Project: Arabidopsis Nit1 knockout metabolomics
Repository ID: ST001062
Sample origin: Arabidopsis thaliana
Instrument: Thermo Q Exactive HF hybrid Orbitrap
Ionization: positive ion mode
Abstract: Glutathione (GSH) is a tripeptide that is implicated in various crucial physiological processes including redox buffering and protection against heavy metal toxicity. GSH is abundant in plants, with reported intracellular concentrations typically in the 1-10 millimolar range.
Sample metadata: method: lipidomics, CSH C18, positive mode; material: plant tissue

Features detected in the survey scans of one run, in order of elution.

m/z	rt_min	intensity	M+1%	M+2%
153.3673	5.84	7.0e5	-	-
766.6535	5.84	6.6e5	-	-
350.2548	5.84	6.5e5	-	-
258.0980	5.84	6.3e5	-	-
678.6039	5.84	6.3e5	36	-
713.6251	5.84	5.6e5	49	-
789.6169	5.85	4.5e6	61	19
573.4885	5.85	3.4e6	40	8
335.2583	5.85	3.0e6	22	-
152.1285	5.85	2.0e6	-	-
662.5732	5.85	1.6e6	36	13
152.1325	5.85	1.3e6	-	-
300.1450	5.85	1.1e6	-	-
641.5034	5.85	8.3e5	-	-
152.3793	5.85	7.6e5	-	-
151.0756	5.85	7.2e5	-	-
407.3680	5.85	7.1e5	13	-
214.1015	5.86	1.2e6	-	-
767.6339	5.87	9.2e5	62	-
617.5153	5.87	7.7e5	48	-
779.5955	5.87	2.4e6	-	-
1165.0105	5.87	1.7e6	84	38
753.5489	5.87	8.3e5	-	-
801.6599	5.87	7.7e5	-	-
723.5109	5.87	7.7e5	43	-
754.5536	5.87	7.3e5	-	-
1126.0457	5.87	6.3e5	66	-
187.6365	5.87	5.8e5	-	-
748.5932	5.88	1.2e6	-	-
731.4935	5.88	6.7e5	56	-
778.5910	5.89	4.3e6	-	-
574.5178	5.89	3.8e6	35	11
736.5439	5.89	2.5e6	54	11
165.8606	5.89	1.7e6	11	-
406.7942	5.89	1.0e6	66	-
165.8651	5.89	1.0e6	-	-
170.1171	5.89	7.8e5	-	-
166.1114	5.89	7.4e5	-	-
792.6055	5.89	6.3e5	73	-
805.6127	5.89	6.1e5	-	-
780.5980	5.89	6.1e5	-	-
701.4109	5.89	5.8e5	55	-
707.4924	5.90	3.3e6	-	-
800.6180	5.90	1.1e6	51	-
856.6074	5.90	7.7e5	57	55
722.5315	5.90	6.3e5	-	-
812.5806	5.90	6.2e5	69	-
887.5667	5.94	1.2e6	56	-
800.6556	5.94	1.1e6	-	-
669.5593	5.94	7.6e5	45	-
242.1210	5.94	6.5e5	-	-
837.5239	5.94	6.4e5	47	-
209.0811	5.94	6.3e5	-	-
713.6242	5.94	5.7e5	50	-
313.2741	5.94	3.6e6	25	1
339.2899	5.94	2.6e6	26	-
577.5198	5.94	2.5e6	47	12
611.5561	5.94	1.3e6	-	-
612.5592	5.94	8.4e5	27	-
847.5520	5.94	5.9e5	40	-
802.6414	5.95	2.8e6	48	15
595.5304	5.95	1.1e6	-	-
664.6039	5.95	1.1e6	51	17
692.6361	5.95	6.7e5	64	11
770.5709	5.96	2.8e6	48	13
629.5668	5.96	1.4e6	46	17
795.5395	5.96	1.1e6	49	-
840.6135	5.97	6.5e5	53	-
909.5383	5.97	2.0e6	62	35
420.8097	5.97	7.3e5	55	-
865.5272	5.97	6.0e5	50	-
324.2174	5.98	4.3e6	20	-
131.1626	5.98	1.6e6	-	-
214.1014	5.98	1.2e6	-	-
891.5280	5.98	8.7e5	65	31
762.6020	5.99	2.4e6	58	14
596.5271	5.99	9.4e5	36	-
938.6793	6.00	4.8e6	50	18
812.6939	6.00	2.5e6	62	-
766.6532	6.00	1.0e6	53	21
475.4307	6.00	8.2e5	-	-
151.0756	6.00	7.1e5	-	-
214.1013	6.01	1.2e6	-	-
214.0743	6.01	6.9e5	-	-
925.5370	6.02	1.2e6	61	37
301.1414	6.03	3.5e6	18	-
768.5786	6.03	3.3e6	50	16
436.3427	6.03	1.0e6	-	-
413.2668	6.03	7.7e5	27	-
796.6100	6.03	6.6e5	64	-
787.6016	6.04	6.0e5	-	-
903.5647	6.05	2.4e6	65	20
187.0619	6.05	9.2e5	-	-
428.3893	6.05	8.9e5	39	-
765.6184	6.05	5.6e5	68	-
782.6464	6.05	1.9e6	60	-
811.6735	6.05	9.3e5	-	-
812.5792	6.05	8.5e5	50	17
188.0551	6.05	5.8e5	-	-
596.5102	6.06	1.7e6	36	9
810.5998	6.06	1.4e6	45	-
767.6343	6.07	2.3e6	50	17
910.2388	6.07	9.4e5	57	-
141.0006	6.08	4.2e6	9	-
214.0804	6.08	1.3e6	-	-
791.6253	6.08	1.3e6	-	-
654.6044	6.09	3.5e6	41	9
681.6243	6.09	2.4e6	-	-
801.6284	6.09	1.8e6	30	-
236.1679	6.09	1.7e6	-	-
852.6488	6.09	9.5e5	60	-
478.3899	6.09	8.0e5	-	-
969.6495	6.09	7.7e5	70	-
814.6337	6.09	7.5e5	61	-
366.2644	6.10	1.4e6	-	-
214.1056	6.10	5.8e5	-	-
805.5813	6.11	5.7e6	50	16
800.6250	6.11	3.5e6	-	-
907.5345	6.12	2.7e6	66	26
680.6212	6.13	5.4e6	-	-
856.6074	6.13	6.2e5	-	-
536.5773	6.13	6.1e5	40	-
682.6282	6.13	6.1e5	-	-
891.5287	6.13	5.6e5	-	-
908.2382	6.15	1.3e6	-	-
909.2378	6.15	1.2e6	-	-
911.2380	6.15	6.2e5	57	-
900.9399	6.18	7.6e5	-	-
223.3889	6.19	5.5e6	37	-
980.6479	6.19	5.5e6	76	43
223.6393	6.19	4.0e6	17	-
994.6652	6.19	3.4e6	83	38
720.5539	6.19	3.1e6	44	-
522.5980	6.19	2.2e6	46	-
1008.6812	6.19	1.5e6	75	47
834.5312	6.19	1.0e6	67	31
615.2459	6.19	9.8e5	42	-
953.6026	6.19	9.6e5	78	-
927.0984	6.19	9.3e5	-	-
861.7753	6.19	9.2e5	-	-
223.1302	6.19	8.0e5	-	-
1088.7072	6.19	7.6e5	63	79
937.5306	6.19	7.1e5	86	-
928.1598	6.19	6.7e5	-	-
622.5403	6.19	6.7e5	-	-
862.7267	6.19	6.3e5	-	-
223.1369	6.19	6.2e5	-	-
878.5192	6.19	5.6e5	-	-
951.5159	6.19	5.5e5	-	-
886.2398	6.19	9.1e5	-	-
304.2088	6.20	6.7e5	-	-
838.6584	6.21	1.3e6	60	31
751.5514	6.21	9.3e5	-	-
568.4276	6.21	7.7e5	-	-
684.2036	6.21	6.5e5	63	57
852.6698	6.21	6.0e5	-	-
915.5258	6.24	3.9e6	73	43
870.6223	6.24	1.2e6	54	-
552.4330	6.24	9.8e5	-	-
553.4375	6.24	6.2e5	-	-
896.6740	6.24	1.7e6	58	-
746.5707	6.24	1.0e6	-	-
782.6460	6.24	7.4e5	-	-
448.8409	6.26	9.7e5	64	-
939.5493	6.27	3.9e6	75	40
543.4932	6.27	2.2e6	39	-
203.1797	6.27	1.9e6	16	-
766.6518	6.27	1.3e6	48	-
714.6562	6.27	1.2e6	41	-
475.4306	6.27	1.1e6	-	-
748.6164	6.27	9.8e5	-	-
802.7452	6.27	9.5e5	56	-
421.3835	6.27	9.0e5	29	-
135.1170	6.27	8.7e5	-	-
189.1639	6.27	8.6e5	-	-
257.2267	6.27	7.7e5	15	-
529.4779	6.27	7.2e5	45	-
826.6778	6.27	7.1e5	53	-
461.4148	6.27	6.5e5	-	-
325.2895	6.27	6.4e5	-	-
163.1483	6.27	6.3e5	-	-
191.0706	6.27	6.0e5	-	-
476.4340	6.27	5.8e5	-	-
217.1953	6.27	1.5e6	-	-
285.2580	6.27	1.3e6	25	-
353.3207	6.27	1.2e6	25	-
339.3052	6.27	1.0e6	-	-
810.6017	6.27	9.5e5	-	-
597.5404	6.27	8.3e5	55	-
191.1796	6.27	7.2e5	-	-
813.6963	6.27	7.2e5	-	-
327.3050	6.27	6.9e5	-	-
259.2423	6.27	6.5e5	16	-
245.2269	6.27	6.2e5	-	-
759.6771	6.28	1.4e6	-	-
131.1625	6.29	1.5e6	-	-
800.6598	6.29	8.7e5	52	-
789.6167	6.30	4.4e6	60	-
907.5336	6.30	2.7e6	57	24
739.6290	6.30	2.3e6	18	-
